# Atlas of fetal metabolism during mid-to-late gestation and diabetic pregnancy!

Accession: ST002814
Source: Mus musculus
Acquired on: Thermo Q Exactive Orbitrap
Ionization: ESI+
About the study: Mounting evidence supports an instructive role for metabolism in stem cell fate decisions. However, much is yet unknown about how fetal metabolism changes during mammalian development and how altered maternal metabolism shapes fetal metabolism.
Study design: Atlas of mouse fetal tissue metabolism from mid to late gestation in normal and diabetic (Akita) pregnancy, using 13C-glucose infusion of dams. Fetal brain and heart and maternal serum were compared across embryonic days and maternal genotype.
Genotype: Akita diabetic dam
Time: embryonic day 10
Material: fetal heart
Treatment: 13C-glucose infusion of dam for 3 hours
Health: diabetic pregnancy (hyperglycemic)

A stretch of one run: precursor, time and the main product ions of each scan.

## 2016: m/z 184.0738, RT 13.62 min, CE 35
86.0094	20
86.0972	50
86.9202	20
125.0007	39
184.0749	100

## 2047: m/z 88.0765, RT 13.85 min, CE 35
52.1619	17
60.7315	19
72.0818	100
73.0849	19

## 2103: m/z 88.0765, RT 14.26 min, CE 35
54.1196	22
58.1206	20
61.1675	24
67.9474	25
72.0817	100
73.0852	42
75.6837	29

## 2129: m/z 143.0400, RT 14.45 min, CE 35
97.0082	13
100.1130	5
120.0243	100
143.0409	4

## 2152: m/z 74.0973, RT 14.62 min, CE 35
71.4441	2
74.0974	100

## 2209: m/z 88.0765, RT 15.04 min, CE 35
63.0890	2
70.0661	15
88.0765	100

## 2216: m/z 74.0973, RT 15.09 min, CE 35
54.5913	1
74.0973	100

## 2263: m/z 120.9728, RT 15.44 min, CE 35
51.5913	41
51.8629	44
63.6550	46
82.4848	44
83.3360	44
91.2875	100
91.8823	50
101.6444	50

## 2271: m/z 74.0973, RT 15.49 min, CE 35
71.2903	1
71.9154	1
74.0973	100

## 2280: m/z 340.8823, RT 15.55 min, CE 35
128.9541	100

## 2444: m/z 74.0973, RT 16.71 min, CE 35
55.6385	2
56.3840	2
56.6805	1
59.4179	2
62.8429	2
74.0973	100

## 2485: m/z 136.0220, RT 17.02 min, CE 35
76.9873	5
82.9580	5
102.1050	5
136.0220	100

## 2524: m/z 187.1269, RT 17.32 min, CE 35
62.9827	3
83.0865	8
88.0223	21
112.9808	8
128.9540	100
146.9258	7
160.9661	6
187.1278	11

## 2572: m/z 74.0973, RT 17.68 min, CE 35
50.9847	1
54.3252	1
66.0049	2
68.0166	2
68.6423	2
74.0973	100

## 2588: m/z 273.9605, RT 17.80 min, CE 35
54.0328	32
54.9596	31
74.0632	41
256.9353	100

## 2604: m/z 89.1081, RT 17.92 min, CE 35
72.0817	100

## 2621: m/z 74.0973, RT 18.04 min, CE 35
55.3549	2
61.9902	2
74.0973	100

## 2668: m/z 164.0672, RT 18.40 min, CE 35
50.5393	14
54.7961	15
72.3152	18
100.0249	79
118.0355	100
140.0101	19
141.4756	15

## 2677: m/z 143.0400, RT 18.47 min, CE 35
97.0084	15
120.0242	100
143.0401	4

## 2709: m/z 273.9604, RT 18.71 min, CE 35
95.0408	45
222.0167	42
230.0319	100
256.9353	97

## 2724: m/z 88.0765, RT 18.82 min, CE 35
66.9142	20
72.0818	100
73.0852	46
82.8943	25

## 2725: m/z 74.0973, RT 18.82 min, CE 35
55.4775	2
59.0728	2
74.0974	100

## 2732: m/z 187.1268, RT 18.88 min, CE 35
56.9627	3
76.9743	3
83.0863	8
88.0224	27
128.9541	100
187.1271	20

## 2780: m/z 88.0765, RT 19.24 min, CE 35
70.0659	14
84.5650	2
88.0765	100

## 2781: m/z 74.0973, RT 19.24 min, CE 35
51.0131	2
51.5053	2
69.9825	3
74.0973	100

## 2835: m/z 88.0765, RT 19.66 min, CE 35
62.0912	20
62.6224	20
67.5732	20
72.0818	100
73.8738	24

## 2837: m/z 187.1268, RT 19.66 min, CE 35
62.9829	6
83.0865	9
88.0225	34
128.9540	100
152.9475	5
187.1275	18

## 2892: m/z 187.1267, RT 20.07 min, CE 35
83.0865	8
88.0222	35
128.9541	100
160.9653	6
166.1270	4
184.9586	5
187.1270	20

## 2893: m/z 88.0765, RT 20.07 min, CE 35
51.0268	2
70.0661	16
88.0765	100

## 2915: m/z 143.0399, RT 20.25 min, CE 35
78.9978	4
97.0084	16
120.0242	100
143.0402	4

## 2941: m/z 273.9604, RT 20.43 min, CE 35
103.8469	38
105.0451	40
158.2044	39
230.0316	90
248.0429	90
256.9353	100

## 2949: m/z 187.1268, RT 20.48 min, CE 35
83.0864	6
88.0223	31
122.9774	5
128.9541	100
154.8428	5
183.1072	5
187.1272	16

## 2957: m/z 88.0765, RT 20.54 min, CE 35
72.0818	100
75.6319	25
86.3217	28

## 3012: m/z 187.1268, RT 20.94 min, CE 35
60.9843	4
61.9989	3
83.0864	8
88.0223	28
95.9981	4
105.0497	5
128.9541	100
128.9965	5
160.9664	6
187.1277	15

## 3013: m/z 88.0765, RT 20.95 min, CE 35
53.9991	3
54.9637	3
70.0661	27
88.0765	100

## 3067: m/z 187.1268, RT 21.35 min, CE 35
83.0862	6
88.0223	32
128.9541	100
187.1277	19

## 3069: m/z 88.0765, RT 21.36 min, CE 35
64.0176	2
70.0660	18
88.0765	100

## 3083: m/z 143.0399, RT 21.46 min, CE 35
97.0084	20
120.0242	100
143.0403	4

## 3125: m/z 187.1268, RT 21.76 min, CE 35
57.8989	5
83.0867	8
88.0222	35
105.0491	8
128.9540	100
187.1281	18

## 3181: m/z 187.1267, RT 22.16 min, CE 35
75.8888	5
83.0868	8
88.0223	32
128.9541	100
160.9649	6
187.1278	17
